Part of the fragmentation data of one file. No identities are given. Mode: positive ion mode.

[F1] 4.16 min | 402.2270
mz = [70.0656, 402.2260];
ab = [100, 96];

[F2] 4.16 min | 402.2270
mz = [402.2263, 92.0266];
ab = [100, 99];

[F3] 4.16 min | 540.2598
mz = [540.2602];
ab = [100];

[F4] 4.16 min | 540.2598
mz = [92.0300, 441.0887, 92.0238];
ab = [100, 52, 39];

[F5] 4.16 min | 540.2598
mz = [441.0928, 399.0792];
ab = [100, 79];

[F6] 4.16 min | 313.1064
mz = [313.1067];
ab = [100];

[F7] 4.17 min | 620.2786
mz = [279.0399, 321.0494, 92.0264];
ab = [100, 90, 57];

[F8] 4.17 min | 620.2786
mz = [279.0383, 321.0484];
ab = [100, 82];

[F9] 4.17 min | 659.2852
mz = [620.2786, 659.2863, 613.2902, 628.2651, 403.3360, 621.2820, 629.2668, 614.2903, 404.3394];
ab = [100, 64, 43, 41, 36, 29, 25, 16, 13];

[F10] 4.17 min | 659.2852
mz = [279.0388, 321.0504];
ab = [100, 60];

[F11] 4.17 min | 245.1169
mz = [180.9839, 84.9600, 162.9734, 198.9944, 185.0050, 102.9701, 189.0540, 88.9529, 157.0107, 184.9769, 166.9950, 199.1116, 245.1171, 203.9997];
ab = [100, 73, 27, 22, 20, 13, 10, 10, 10, 9, 8, 7, 6, 5];

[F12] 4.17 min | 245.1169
mz = [180.9840, 84.9601, 162.9736, 185.0054, 198.9950, 184.9770, 102.9702, 189.0541, 157.0110, 88.9529, 166.9958, 199.1117];
ab = [100, 92, 27, 22, 17, 12, 12, 11, 11, 11, 8, 4];

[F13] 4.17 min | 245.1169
mz = [180.9837, 84.9599, 185.0053, 162.9732, 198.9943, 184.9773, 88.9528, 189.0534, 157.0107, 166.9951, 102.9701, 92.0263];
ab = [100, 89, 28, 26, 16, 12, 11, 9, 9, 8, 8, 5];

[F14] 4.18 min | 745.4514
mz = [620.2786, 745.4514, 659.2863, 613.2902, 628.2651, 403.3360, 660.2879, 621.2820, 629.2668, 614.2903, 404.3394];
ab = [100, 67, 64, 43, 41, 36, 33, 29, 25, 16, 13];

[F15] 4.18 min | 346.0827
mz = [346.0827, 327.5887];
ab = [100, 21];

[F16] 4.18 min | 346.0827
mz = [79.0218, 92.0284, 186.0461];
ab = [100, 80, 50];

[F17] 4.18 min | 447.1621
mz = [346.0827, 447.1621, 347.0825];
ab = [100, 58, 14];

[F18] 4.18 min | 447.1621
mz = [447.1629, 92.0282];
ab = [100, 18];

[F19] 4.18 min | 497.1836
mz = [346.0827, 419.1694, 401.1592, 497.1836, 420.1722, 418.1612, 347.0823, 402.1628, 417.1533];
ab = [100, 72, 70, 65, 21, 19, 16, 15, 8];

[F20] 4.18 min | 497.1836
mz = [205.0860, 79.0216];
ab = [100, 84];

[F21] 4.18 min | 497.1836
mz = [205.0863, 79.0213];
ab = [100, 94];

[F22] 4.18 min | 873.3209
mz = [873.3217, 337.1905, 253.1692, 341.1855, 497.2910, 338.1947, 498.2944];
ab = [100, 44, 25, 21, 20, 10, 6];

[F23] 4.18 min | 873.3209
mz = [108.0803, 583.2375, 152.1064, 873.3110];
ab = [100, 90, 86, 48];

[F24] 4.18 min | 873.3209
mz = [108.0804, 583.2422, 152.1069, 92.0268];
ab = [100, 67, 49, 47];

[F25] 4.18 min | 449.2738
mz = [449.2733];
ab = [100];

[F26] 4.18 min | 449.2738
mz = [269.2102, 92.0265];
ab = [100, 47];

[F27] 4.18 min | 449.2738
mz = [269.2117, 92.0307];
ab = [100, 81];

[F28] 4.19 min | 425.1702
mz = [425.1702, 337.1905, 341.1855, 338.1947];
ab = [100, 66, 31, 15];

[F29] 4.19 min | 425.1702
mz = [309.1584];
ab = [100];

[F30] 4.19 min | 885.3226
mz = [873.3217, 885.3226, 425.1702, 874.3255, 337.1905, 493.1447, 341.1855, 497.2910, 875.3316, 426.1728, 338.1947, 498.2944];
ab = [100, 88, 67, 51, 44, 24, 21, 20, 14, 11, 10, 6];

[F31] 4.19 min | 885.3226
mz = [110.0959];
ab = [100];

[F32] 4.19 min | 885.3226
mz = [110.0959, 885.3107, 92.0256];
ab = [100, 64, 55];

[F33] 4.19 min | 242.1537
mz = [242.1538];
ab = [100];

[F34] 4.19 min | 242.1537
mz = [84.9600, 242.1534, 180.9840, 181.9871, 62.0190, 102.9703, 162.9731, 182.9795, 85.9634, 92.0281, 163.9761];
ab = [100, 84, 54, 53, 27, 15, 15, 13, 13, 11, 11];

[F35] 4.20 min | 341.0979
mz = [341.0984, 339.1080, 302.0904, 302.1963, 279.1205, 257.1380, 323.1059];
ab = [100, 47, 20, 16, 7, 5, 4];

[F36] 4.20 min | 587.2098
mz = [587.2084, 65.2452];
ab = [100, 5];

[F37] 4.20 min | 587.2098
mz = [587.2104, 92.0275];
ab = [100, 16];

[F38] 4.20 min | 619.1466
mz = [565.2288, 566.2321, 341.0984, 587.2108, 339.1080, 567.2352, 588.2139, 619.1481, 302.0904, 302.1963];
ab = [100, 29, 29, 22, 14, 8, 7, 6, 6, 5];

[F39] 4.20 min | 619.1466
mz = [177.0546, 92.0256, 92.0316];
ab = [100, 79, 70];

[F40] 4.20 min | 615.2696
mz = [615.2698];
ab = [100];

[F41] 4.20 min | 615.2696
mz = [615.2681, 110.0964, 300.1832, 463.2204, 92.0270];
ab = [100, 31, 17, 14, 8];

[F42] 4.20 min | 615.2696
mz = [615.2672, 110.0961, 463.2214, 300.1830];
ab = [100, 35, 22, 10];

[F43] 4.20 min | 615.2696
mz = [615.2698, 110.0965, 463.2210];
ab = [100, 34, 33];

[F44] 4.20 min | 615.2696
mz = [615.2677];
ab = [100];

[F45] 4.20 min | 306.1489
mz = [240.9874, 301.9575, 176.0087, 256.9597, 204.0002, 219.9725, 273.9625, 223.9435, 219.0100, 236.9751, 191.9775, 282.0140, 264.9700, 247.0048, 195.9486, 242.9830, 199.9878, 275.9580];
ab = [100, 89, 41, 39, 32, 29, 29, 21, 20, 19, 16, 16, 14, 12, 9, 9, 9, 9];

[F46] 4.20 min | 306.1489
mz = [306.1487, 262.1228];
ab = [100, 22];

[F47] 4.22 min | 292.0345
mz = [292.0347, 255.0472, 274.0424, 253.0268];
ab = [100, 8, 6, 6];

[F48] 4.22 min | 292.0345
mz = [163.0389, 273.0096, 79.0217, 135.0441, 164.0423, 101.0033, 213.0072, 145.0286, 254.9999, 92.0247, 92.0306];
ab = [100, 21, 21, 10, 10, 8, 8, 7, 7, 5, 5];

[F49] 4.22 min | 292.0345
mz = [163.0386, 273.0097, 79.0216, 213.0070, 135.0437, 101.0033, 145.0285];
ab = [100, 25, 23, 15, 15, 14, 14];

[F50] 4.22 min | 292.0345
mz = [163.0390, 79.0217, 273.0117, 101.0033, 213.0072];
ab = [100, 38, 25, 22, 16];

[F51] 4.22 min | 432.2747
mz = [319.0018, 292.0346, 432.2748, 320.9972, 293.0333, 320.0048];
ab = [100, 72, 58, 14, 9, 9];

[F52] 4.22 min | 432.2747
mz = [432.2742, 104.1072, 92.0266, 207.1019];
ab = [100, 6, 6, 5];

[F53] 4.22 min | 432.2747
mz = [432.2734, 207.1008, 104.1070];
ab = [100, 6, 5];

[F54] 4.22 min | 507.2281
mz = [423.3623, 441.3729, 424.3656, 442.3763, 405.3518, 498.2410, 240.9876, 498.7425, 406.3552, 301.9577, 459.2339, 479.7475, 203.1795, 425.3708, 217.1952, 499.2420, 443.3795];
ab = [100, 78, 34, 27, 27, 18, 10, 9, 9, 7, 7, 7, 6, 6, 6, 4, 4];

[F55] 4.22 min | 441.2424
mz = [217.1953, 441.2424, 218.1986, 221.1903];
ab = [100, 23, 15, 12];

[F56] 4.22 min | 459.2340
mz = [423.3625, 441.3730, 424.3658, 442.3764, 425.3707, 203.1796, 459.2340, 217.1953];
ab = [100, 77, 33, 26, 6, 6, 6, 5];

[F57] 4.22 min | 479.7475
mz = [441.3730, 442.3764, 203.1796, 459.2340, 217.1953, 479.7475, 443.3797];
ab = [100, 34, 8, 7, 7, 7, 5];

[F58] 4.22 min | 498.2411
mz = [441.3730, 442.3764, 498.2411, 203.1796, 459.2340, 217.1953, 479.7475, 443.3797];
ab = [100, 34, 19, 8, 7, 7, 7, 5];

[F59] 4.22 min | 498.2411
mz = [219.0170, 158.9962, 195.0002, 177.0066, 92.0262, 339.0585, 279.0381, 176.9892];
ab = [100, 73, 51, 47, 40, 36, 35, 35];

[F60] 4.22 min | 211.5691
mz = [211.5691];
ab = [100];

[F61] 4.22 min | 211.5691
mz = [79.0215, 188.9968, 191.0558, 188.9246];
ab = [100, 45, 42, 41];

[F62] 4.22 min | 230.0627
mz = [230.0628];
ab = [100];

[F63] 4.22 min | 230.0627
mz = [200.0610, 92.0259, 191.0547, 79.0216, 152.9892];
ab = [100, 43, 39, 37, 19];

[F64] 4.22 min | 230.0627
mz = [200.0614, 79.0217, 144.9473, 191.0560];
ab = [100, 78, 47, 43];

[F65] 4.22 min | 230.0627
mz = [200.0610, 79.0218, 92.0264];
ab = [100, 54, 43];

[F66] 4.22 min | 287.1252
mz = [287.1252];
ab = [100];

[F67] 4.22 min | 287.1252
mz = [287.1243, 92.0303];
ab = [100, 4];

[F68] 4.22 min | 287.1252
mz = [287.1252, 287.1552];
ab = [100, 10];

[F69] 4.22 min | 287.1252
mz = [287.1258, 92.0289];
ab = [100, 14];

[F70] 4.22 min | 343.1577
mz = [247.1326, 79.0217, 229.1227, 191.0710, 163.0750, 201.1273];
ab = [100, 37, 34, 32, 32, 27];

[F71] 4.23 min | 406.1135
mz = [319.0018, 292.0347, 406.1135, 320.9972, 389.0870, 177.0542, 180.0444, 320.0048, 293.0336, 301.1801, 255.0472, 181.0495, 358.9888, 274.0424, 253.0268];
ab = [100, 71, 22, 14, 12, 10, 9, 9, 9, 6, 6, 5, 5, 4, 4];

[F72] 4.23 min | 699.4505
mz = [423.3625, 441.3730, 621.4366, 424.3658, 405.3520, 442.3764, 603.4260, 622.4399, 498.2411, 406.3554, 604.4294, 699.4506, 425.3707, 203.1796, 459.2340, 217.1953, 479.7475];
ab = [100, 77, 42, 33, 28, 26, 22, 16, 15, 9, 8, 8, 6, 6, 6, 5, 5];

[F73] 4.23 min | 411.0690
mz = [292.0347, 411.0690, 406.1135, 317.1959, 389.0870, 177.0542, 180.0444, 293.0336, 301.1801, 255.0472, 181.0495, 358.9888, 274.0424, 253.0268, 349.1644, 407.1148, 390.0916];
ab = [100, 36, 30, 21, 17, 15, 13, 12, 9, 8, 7, 7, 6, 6, 6, 5, 5];

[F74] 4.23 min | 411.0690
mz = [411.0680, 92.0263, 163.0391];
ab = [100, 31, 21];
